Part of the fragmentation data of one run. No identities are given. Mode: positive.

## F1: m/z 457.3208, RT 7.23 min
[115.033,9]
[140.067,5]
[155.009,5]
[159.112,6]
[165.090,9]
[199.072,7]
[313.273,6]
[321.269,9]
[455.333,25]
[457.324,100]

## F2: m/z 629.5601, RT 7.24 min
[95.084,84]
[109.098,59]
[121.099,67]
[123.113,34]
[135.116,100]
[149.129,46]
[261.257,71]
[262.259,33]
[279.266,34]
[297.276,57]

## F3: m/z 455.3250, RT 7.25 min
[109.100,12]
[115.035,17]
[123.038,6]
[159.117,6]
[191.145,6]
[201.163,5]
[253.196,10]
[271.202,8]
[295.195,6]
[455.329,100]

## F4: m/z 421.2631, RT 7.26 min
[98.982,44]
[137.058,50]
[138.061,28]
[139.064,6]
[155.008,100]
[183.039,58]
[207.099,8]
[271.200,6]
[295.140,8]
[419.273,31]

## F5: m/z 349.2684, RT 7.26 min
[119.084,9]
[121.101,12]
[123.079,100]
[124.082,11]
[179.141,34]
[180.145,8]
[275.199,9]
[293.207,65]
[294.213,10]
[349.270,48]

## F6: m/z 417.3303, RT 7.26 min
[109.064,3]
[137.057,100]
[138.064,12]
[163.073,4]
[175.075,4]
[177.089,10]
[191.107,3]
[203.103,4]
[207.102,6]
[271.200,6]

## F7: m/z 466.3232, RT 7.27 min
[109.100,6]
[149.097,9]
[155.007,9]
[165.088,28]
[177.158,13]
[294.313,100]
[295.317,26]
[312.326,37]
[392.284,10]
[463.305,18]

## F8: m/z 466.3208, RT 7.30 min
[147.115,2]
[155.009,6]
[165.088,3]
[294.313,100]
[295.316,27]
[312.324,19]
[313.323,5]
[392.291,6]
[448.315,4]
[466.323,5]

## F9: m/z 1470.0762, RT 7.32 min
[120.077,25]
[267.143,25]
[272.123,20]
[280.126,100]
[295.135,20]
[341.142,19]
[427.194,21]
[455.187,20]
[512.215,20]
[938.385,19]

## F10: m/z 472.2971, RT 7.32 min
[134.058,5]
[160.037,12]
[178.047,42]
[179.052,4]
[196.058,100]
[197.062,10]
[220.057,6]
[238.066,4]
[372.251,8]
[472.303,21]

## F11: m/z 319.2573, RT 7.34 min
[91.053,10]
[93.068,11]
[95.046,29]
[95.086,10]
[107.083,8]
[113.058,100]
[133.099,9]
[145.100,7]
[165.091,13]
[171.114,9]

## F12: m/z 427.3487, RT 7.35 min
[137.095,12]
[137.129,3]
[163.073,3]
[165.089,100]
[166.091,13]
[177.089,5]
[179.105,4]
[191.103,3]
[203.103,3]
[205.121,9]

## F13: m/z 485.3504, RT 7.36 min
[117.071,1]
[144.078,3]
[145.084,2]
[187.065,2]
[188.063,2]
[321.272,34]
[322.275,9]
[323.281,2]
[483.330,2]
[485.355,100]

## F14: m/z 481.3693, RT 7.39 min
[143.069,3]
[144.078,100]
[145.083,16]
[156.080,6]
[165.088,4]
[174.089,11]
[186.089,4]
[203.116,20]
[321.278,3]
[350.302,9]

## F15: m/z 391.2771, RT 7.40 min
[109.061,5]
[137.057,100]
[138.061,8]
[163.071,13]
[165.089,31]
[166.094,4]
[177.089,59]
[178.090,6]
[191.106,25]
[192.106,4]

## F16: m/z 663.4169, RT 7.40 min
[102.025,2]
[198.077,2]
[333.199,3]
[335.256,3]
[349.228,3]
[351.253,3]
[359.251,2]
[605.418,4]
[622.029,12]
[663.422,100]

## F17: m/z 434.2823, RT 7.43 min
[95.082,7]
[108.042,11]
[109.099,8]
[123.115,10]
[136.037,100]
[141.125,17]
[154.049,37]
[245.222,9]
[253.249,6]
[416.277,8]

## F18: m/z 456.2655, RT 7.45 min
[95.081,4]
[149.094,4]
[165.085,4]
[197.076,3]
[264.104,3]
[438.257,56]
[439.215,3]
[439.262,18]
[446.275,4]
[456.268,100]

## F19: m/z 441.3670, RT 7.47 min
[95.083,19]
[119.085,22]
[155.008,27]
[163.146,31]
[165.089,100]
[177.162,17]
[215.178,19]
[229.192,27]
[313.270,22]
[439.300,33]

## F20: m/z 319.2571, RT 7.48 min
[91.053,38]
[95.046,46]
[105.067,38]
[113.057,100]
[121.099,45]
[131.084,68]
[133.100,49]
[145.099,75]
[147.114,36]
[159.115,48]

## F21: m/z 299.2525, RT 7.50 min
[81.068,34]
[95.083,94]
[105.069,32]
[107.085,57]
[109.099,88]
[119.083,35]
[123.114,100]
[141.125,51]
[147.115,35]
[161.130,31]

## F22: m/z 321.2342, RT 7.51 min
[105.069,35]
[113.057,62]
[117.067,23]
[121.099,25]
[129.068,25]
[131.083,26]
[145.098,26]
[147.115,22]
[175.148,23]
[321.238,100]

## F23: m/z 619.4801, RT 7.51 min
[321.237,100]
[322.241,20]
[323.244,2]
[540.002,5]

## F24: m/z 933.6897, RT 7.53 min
[337.203,6]
[355.213,29]
[356.216,6]
[373.224,14]
[374.226,2]
[635.452,100]
[636.455,37]
[637.457,8]

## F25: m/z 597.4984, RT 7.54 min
[111.115,6]
[123.116,11]
[141.126,35]
[179.142,6]
[245.224,21]
[253.249,29]
[263.236,21]
[281.246,19]
[299.256,100]
[300.259,21]

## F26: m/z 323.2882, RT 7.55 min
[91.053,42]
[93.067,50]
[95.084,90]
[105.068,39]
[107.083,61]
[109.099,100]
[119.084,40]
[121.099,66]
[133.098,40]
[135.114,56]

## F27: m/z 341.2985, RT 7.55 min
[91.053,51]
[93.068,66]
[95.083,100]
[105.067,51]
[107.083,81]
[109.099,71]
[119.084,30]
[121.099,89]
[133.099,45]
[135.115,60]

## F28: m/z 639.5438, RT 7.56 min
[109.098,15]
[135.115,16]
[141.125,32]
[245.226,22]
[253.251,31]
[263.237,25]
[281.245,25]
[299.256,100]
[300.258,22]
[323.292,19]

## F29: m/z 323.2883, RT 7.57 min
[91.052,44]
[93.068,49]
[95.084,100]
[105.068,51]
[107.083,62]
[109.099,61]
[119.084,39]
[121.099,73]
[133.099,32]
[135.115,50]

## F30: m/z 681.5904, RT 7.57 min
[95.084,30]
[109.100,38]
[121.099,48]
[135.115,53]
[149.131,23]
[161.131,25]
[205.194,24]
[287.271,66]
[305.282,41]
[323.292,100]

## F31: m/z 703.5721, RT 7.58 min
[190.129,2]
[199.134,3]
[360.277,11]
[360.778,6]
[363.285,100]
[364.288,22]
[365.291,2]

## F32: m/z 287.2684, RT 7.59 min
[91.053,59]
[95.084,44]
[105.068,53]
[107.083,59]
[109.100,45]
[121.099,100]
[133.099,49]
[135.115,54]
[161.131,46]
[287.272,42]

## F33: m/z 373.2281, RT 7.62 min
[95.048,16]
[95.084,17]
[97.100,8]
[107.083,17]
[113.058,34]
[114.063,8]
[133.100,15]
[291.223,10]
[292.227,9]
[373.233,100]

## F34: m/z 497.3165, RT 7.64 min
[81.069,3]
[95.084,3]
[98.983,43]
[107.085,4]
[124.997,4]
[155.009,100]
[173.021,5]
[184.067,3]
[229.047,5]
[267.168,3]

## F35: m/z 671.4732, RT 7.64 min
[125.017,3]
[321.240,17]
[322.243,6]
[355.216,2]
[373.234,100]
[374.236,19]

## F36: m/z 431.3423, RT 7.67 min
[123.076,14]
[151.075,100]
[152.079,21]
[177.090,23]
[189.084,7]
[191.025,7]
[191.102,11]
[203.102,9]
[353.183,7]
[377.215,7]

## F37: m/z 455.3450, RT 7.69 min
[107.085,7]
[175.144,16]
[178.048,7]
[189.159,9]
[191.181,8]
[201.163,16]
[203.178,7]
[235.168,14]
[301.213,8]
[455.349,100]

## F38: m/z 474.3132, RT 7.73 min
[132.043,5]
[134.058,8]
[153.041,6]
[160.037,14]
[178.048,60]
[179.052,5]
[196.060,100]
[197.063,9]

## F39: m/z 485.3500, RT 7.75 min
[93.067,5]
[135.078,5]
[148.996,5]
[165.091,7]
[186.064,5]
[203.062,4]
[316.299,8]
[321.277,100]
[322.279,26]
[483.352,5]

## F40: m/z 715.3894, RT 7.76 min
[243.081,4]
[247.134,3]
[307.225,3]
[377.264,4]
[465.211,13]
[491.262,22]
[492.262,8]
[493.269,4]
[553.356,2]
[715.400,100]

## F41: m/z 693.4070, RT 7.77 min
[147.116,25]
[171.116,20]
[207.137,22]
[215.179,12]
[281.174,52]
[307.226,100]
[308.229,19]
[513.356,66]
[514.354,22]
[691.406,32]

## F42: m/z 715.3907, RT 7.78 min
[121.099,8]
[243.083,6]
[247.132,12]
[307.226,15]
[377.267,6]
[465.211,33]
[466.211,10]
[491.263,100]
[492.267,19]
[493.265,8]

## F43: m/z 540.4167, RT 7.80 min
[102.090,4]
[121.102,3]
[123.115,15]
[184.070,5]
[283.263,38]
[284.264,4]
[340.320,100]
[341.323,27]
[342.323,4]
[366.338,4]

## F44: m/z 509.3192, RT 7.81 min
[104.108,6]
[165.090,64]
[166.098,9]
[187.112,6]
[205.122,55]
[206.124,17]
[245.006,7]
[245.047,100]
[246.051,10]
[285.080,31]

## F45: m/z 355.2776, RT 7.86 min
[91.053,51]
[93.068,47]
[95.084,100]
[105.068,57]
[107.084,70]
[109.100,54]
[119.084,58]
[121.100,85]
[133.100,61]
[135.116,68]

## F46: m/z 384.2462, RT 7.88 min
[123.041,8]
[131.047,17]
[135.043,100]
[136.047,18]
[137.046,5]
[149.061,7]
[157.065,6]
[161.060,10]
[173.058,9]
[175.074,5]

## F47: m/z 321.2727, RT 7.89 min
[91.053,61]
[93.069,47]
[95.084,100]
[105.068,58]
[107.084,64]
[109.100,47]
[113.059,36]
[119.085,34]
[131.085,37]
[133.100,30]

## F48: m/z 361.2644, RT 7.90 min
[93.067,17]
[95.087,28]
[98.973,100]
[116.985,28]
[123.113,16]
[134.992,16]
[177.129,20]
[183.063,16]
[189.121,28]
[335.235,18]

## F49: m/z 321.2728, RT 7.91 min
[81.069,33]
[91.053,56]
[93.068,51]
[95.084,100]
[105.069,72]
[107.084,49]
[109.100,64]
[113.058,35]
[119.085,40]
[133.100,37]

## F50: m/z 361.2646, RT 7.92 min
[95.086,13]
[98.974,100]
[102.966,13]
[109.101,32]
[116.982,22]
[147.116,11]
[149.138,10]
[159.111,15]
[179.180,11]
[235.088,10]

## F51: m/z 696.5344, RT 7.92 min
[189.122,16]
[198.127,30]
[358.264,100]
[358.766,47]
[359.267,12]
[359.768,3]
[361.272,94]
[362.275,8]
[377.236,8]
[378.240,2]

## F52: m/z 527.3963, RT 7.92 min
[98.974,18]
[134.995,7]
[189.122,100]
[198.128,89]
[199.130,6]
[335.226,8]
[358.264,45]
[358.764,24]
[377.238,39]
[378.239,9]

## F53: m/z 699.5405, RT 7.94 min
[189.122,7]
[198.127,12]
[358.265,28]
[358.767,15]
[359.269,5]
[361.272,100]
[362.276,22]
[363.280,3]
[377.237,3]

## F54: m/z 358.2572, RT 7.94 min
[95.083,18]
[98.974,100]
[109.100,20]
[116.985,28]
[119.085,10]
[134.995,18]
[159.111,10]
[189.123,29]
[198.128,25]
[335.229,12]

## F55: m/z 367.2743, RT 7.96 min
[95.083,15]
[98.975,28]
[116.985,16]
[130.999,18]
[149.012,20]
[167.022,34]
[189.032,19]
[189.121,13]
[337.207,16]
[367.277,100]

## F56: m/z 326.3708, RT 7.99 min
[107.079,7]
[147.120,8]
[165.036,6]
[184.204,7]
[186.221,100]
[187.225,10]

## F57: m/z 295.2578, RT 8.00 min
[91.052,5]
[95.048,72]
[96.053,4]
[105.072,5]
[113.059,100]
[114.062,11]
[121.105,6]
[169.095,4]
[171.116,3]
[295.261,4]

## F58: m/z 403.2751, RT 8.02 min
[115.962,14]
[118.968,5]
[123.082,12]
[148.963,6]
[151.075,100]
[152.077,15]
[174.087,6]
[191.107,24]
[205.122,11]
[387.286,5]

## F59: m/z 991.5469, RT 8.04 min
[155.071,71]
[191.178,41]
[243.083,41]
[352.392,42]
[681.347,100]
[714.352,40]

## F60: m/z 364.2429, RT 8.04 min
[93.068,6]
[108.043,22]
[110.058,12]
[133.098,6]
[136.039,100]
[137.041,10]
[154.055,8]
[211.206,7]
[346.238,15]
[347.237,7]

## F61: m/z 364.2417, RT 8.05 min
[108.043,26]
[110.058,8]
[123.115,5]
[136.038,100]
[137.043,8]
[145.102,6]
[154.051,9]
[220.098,6]
[320.259,9]
[346.238,24]

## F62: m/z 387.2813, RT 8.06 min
[151.074,51]
[152.078,11]
[175.111,15]
[176.086,13]
[177.090,41]
[189.124,12]
[191.107,100]
[192.112,20]
[205.123,18]
[206.124,11]

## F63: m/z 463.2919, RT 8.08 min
[109.101,4]
[149.095,5]
[151.073,6]
[164.082,5]
[165.090,100]
[166.094,9]
[203.021,5]
[205.121,5]
[403.280,11]
[426.350,4]

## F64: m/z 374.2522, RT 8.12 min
[95.084,9]
[119.086,12]
[131.000,12]
[149.012,21]
[167.023,19]
[319.194,28]
[320.197,8]
[337.206,100]
[338.210,17]
[355.220,8]

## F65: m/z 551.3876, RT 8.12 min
[131.000,14]
[149.011,18]
[167.022,18]
[197.118,16]
[263.236,12]
[319.194,20]
[337.205,100]
[338.207,27]
[355.216,11]
[374.258,15]

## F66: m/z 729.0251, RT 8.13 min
[197.119,9]
[206.125,3]
[243.143,4]
[263.236,3]
[337.206,12]
[374.259,43]
[374.760,22]
[375.256,12]
[377.266,100]
[378.269,12]

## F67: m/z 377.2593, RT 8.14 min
[130.999,21]
[149.012,39]
[167.020,29]
[319.191,47]
[320.197,26]
[321.198,15]
[337.206,100]
[338.210,48]
[339.216,19]
[341.198,22]

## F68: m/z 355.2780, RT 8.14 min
[95.084,100]
[107.084,38]
[109.099,83]
[119.085,42]
[121.099,39]
[133.100,44]
[135.115,41]
[175.148,40]
[245.226,51]
[263.236,84]

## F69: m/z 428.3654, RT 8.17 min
[85.027,39]
[144.098,11]
[151.075,20]
[165.093,11]
[177.089,21]
[205.122,15]
[311.295,100]
[312.302,13]
[337.206,19]
[369.297,16]

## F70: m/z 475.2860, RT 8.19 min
[147.117,4]
[163.036,3]
[165.091,4]
[212.093,5]
[251.048,100]
[252.053,9]
[307.109,86]
[308.115,15]
[363.174,49]
[364.180,12]

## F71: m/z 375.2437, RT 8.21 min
[121.067,84]
[129.072,27]
[136.038,52]
[159.015,50]
[167.005,28]
[176.987,56]
[295.147,34]
[299.113,30]
[317.180,100]
[337.208,65]

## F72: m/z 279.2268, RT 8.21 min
[81.068,43]
[93.068,23]
[95.084,100]
[107.082,29]
[109.100,78]
[121.099,16]
[131.083,16]
[135.115,18]
[145.098,24]
[147.117,15]

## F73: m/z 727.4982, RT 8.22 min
[375.250,100]
[376.254,21]
[377.266,13]

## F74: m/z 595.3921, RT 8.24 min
[159.101,2]
[317.179,100]
[318.183,17]
[335.190,83]
[336.193,17]
[358.206,4]

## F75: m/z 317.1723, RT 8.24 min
[81.069,46]
[95.085,66]
[98.971,23]
[109.101,100]
[128.983,25]
[146.997,26]
[187.110,22]
[245.110,39]
[257.109,31]
[297.142,24]

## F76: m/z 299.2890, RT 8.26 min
[81.070,15]
[93.066,9]
[95.084,100]
[97.100,12]
[107.081,9]
[109.102,29]
[110.108,8]
[119.090,9]
[123.117,12]
[137.132,16]

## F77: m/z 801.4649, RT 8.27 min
[339.284,3]
[483.349,3]
[485.322,3]
[485.364,5]
[491.260,17]
[492.268,8]
[523.251,5]
[551.284,6]
[552.281,4]
[801.477,100]

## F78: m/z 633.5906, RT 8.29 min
[95.084,86]
[97.099,31]
[109.100,100]
[111.115,33]
[123.115,62]
[137.131,36]
[263.274,61]
[281.285,74]
[282.288,24]
[299.293,44]

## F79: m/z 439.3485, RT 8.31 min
[95.085,25]
[109.101,33]
[133.101,35]
[149.127,21]
[177.163,19]
[189.163,90]
[191.180,27]
[201.162,36]
[203.179,100]
[204.181,20]

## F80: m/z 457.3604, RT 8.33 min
[121.100,10]
[133.101,12]
[147.114,16]
[189.162,41]
[191.179,67]
[203.179,100]
[204.182,17]
[205.196,11]
[249.185,19]
[436.278,13]

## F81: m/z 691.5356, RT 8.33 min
[267.068,4]
[269.087,4]
[337.107,7]
[337.149,5]
[339.292,11]
[374.306,4]
[375.251,100]
[376.257,21]
[377.264,4]
[379.286,5]

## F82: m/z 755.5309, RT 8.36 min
[184.072,7]
[374.304,17]
[375.249,100]
[376.255,26]
[377.252,8]
[399.249,13]
[401.265,20]
[402.268,8]
[403.280,62]
[404.285,10]

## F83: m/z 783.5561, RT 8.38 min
[184.072,8]
[343.262,3]
[375.251,3]
[401.267,13]
[402.272,3]
[403.282,100]
[404.284,27]
[405.289,5]
[431.241,2]
[433.254,5]

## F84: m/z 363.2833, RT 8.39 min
[105.068,98]
[119.083,67]
[121.101,61]
[133.099,100]
[145.101,74]
[147.117,64]
[173.131,68]
[189.164,91]
[201.164,56]
[285.258,86]

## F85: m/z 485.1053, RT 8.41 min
[85.028,34]
[123.081,39]
[149.011,35]
[189.170,42]
[223.070,37]
[225.046,36]
[227.039,100]
[300.061,39]
[321.276,48]
[483.345,48]

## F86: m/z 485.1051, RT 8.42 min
[114.089,6]
[223.070,4]
[225.051,10]
[226.042,6]
[227.044,8]
[301.052,13]
[302.060,5]
[321.280,8]
[483.344,6]
[485.112,100]

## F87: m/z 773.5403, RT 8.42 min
[333.238,4]
[343.260,4]
[393.262,93]
[394.266,19]
[395.264,3]
[401.266,16]
[402.270,3]
[403.281,100]
[404.285,28]
[405.290,4]

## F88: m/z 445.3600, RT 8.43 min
[137.096,7]
[149.097,2]
[165.090,100]
[166.093,13]
[177.090,8]
[189.092,4]
[191.107,3]
[203.106,21]
[204.109,3]
[217.122,3]

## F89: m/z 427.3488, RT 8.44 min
[149.093,10]
[151.077,15]
[165.090,91]
[177.094,9]
[189.090,35]
[203.107,100]
[204.111,16]
[410.311,10]
[411.314,9]
[427.354,9]

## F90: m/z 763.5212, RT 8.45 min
[121.099,5]
[184.071,13]
[229.142,4]
[233.194,4]
[307.227,12]
[333.237,4]
[393.262,100]
[394.266,18]
[395.265,3]
[501.360,5]

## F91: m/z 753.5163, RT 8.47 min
[375.250,100]
[376.254,17]
[377.254,4]
[401.266,89]
[402.269,21]
[403.279,12]

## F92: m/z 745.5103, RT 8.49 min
[125.021,2]
[333.237,4]
[375.251,100]
[376.251,24]
[377.256,3]
[393.260,91]
[394.264,23]
[395.264,4]

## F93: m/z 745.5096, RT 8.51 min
[125.018,3]
[375.250,100]
[376.253,21]
[377.256,3]
[393.261,87]
[394.264,22]
[395.267,3]

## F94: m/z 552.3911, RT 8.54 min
[86.093,6]
[104.106,17]
[109.100,5]
[155.013,6]
[159.100,10]
[165.093,6]
[184.073,100]
[185.122,7]
[199.033,6]
[552.394,10]

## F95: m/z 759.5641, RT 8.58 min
[184.073,39]
[375.249,9]
[376.243,6]
[379.283,38]
[380.284,5]
[401.268,21]
[403.283,100]
[404.284,32]
[405.292,13]
[757.476,10]

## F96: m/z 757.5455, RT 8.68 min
[184.074,6]
[301.251,4]
[375.219,3]
[379.282,26]
[380.286,7]
[398.257,7]
[398.763,3]
[401.266,100]
[402.270,27]
[403.272,3]

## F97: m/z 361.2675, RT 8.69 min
[91.052,22]
[93.067,15]
[95.048,100]
[95.084,19]
[107.047,30]
[107.085,13]
[117.069,13]
[119.086,19]
[121.064,13]
[131.084,14]

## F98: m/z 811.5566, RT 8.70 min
[184.073,4]
[401.266,23]
[402.270,5]
[433.292,100]
[434.294,25]
[435.298,4]

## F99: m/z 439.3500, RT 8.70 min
[133.099,19]
[135.116,19]
[147.117,16]
[149.131,20]
[189.163,59]
[191.178,54]
[201.163,18]
[203.179,100]
[204.182,19]
[205.195,19]

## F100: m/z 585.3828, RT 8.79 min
[113.058,44]
[119.084,34]
[133.101,33]
[145.099,38]
[157.101,46]
[171.117,36]
[209.121,100]
[218.124,85]
[375.218,78]
[417.235,40]

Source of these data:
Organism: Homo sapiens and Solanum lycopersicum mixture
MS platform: maXis
Preparation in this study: Extraction in 70/30 MeOH/water, Oasis HLB SPE, resuspension with amitriptyline internal standard. UHPLC on Kinetex C18 or C18 polar columns, Maxis II qTOF, positive mode, triplicate injections.
Run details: serum percent: 0; material: mixture of human serum (NIST SRM 1950), human fecal extracts and tomato seedling extract; extract: 70/30 methanol/water, SPE Oasis HLB
Study: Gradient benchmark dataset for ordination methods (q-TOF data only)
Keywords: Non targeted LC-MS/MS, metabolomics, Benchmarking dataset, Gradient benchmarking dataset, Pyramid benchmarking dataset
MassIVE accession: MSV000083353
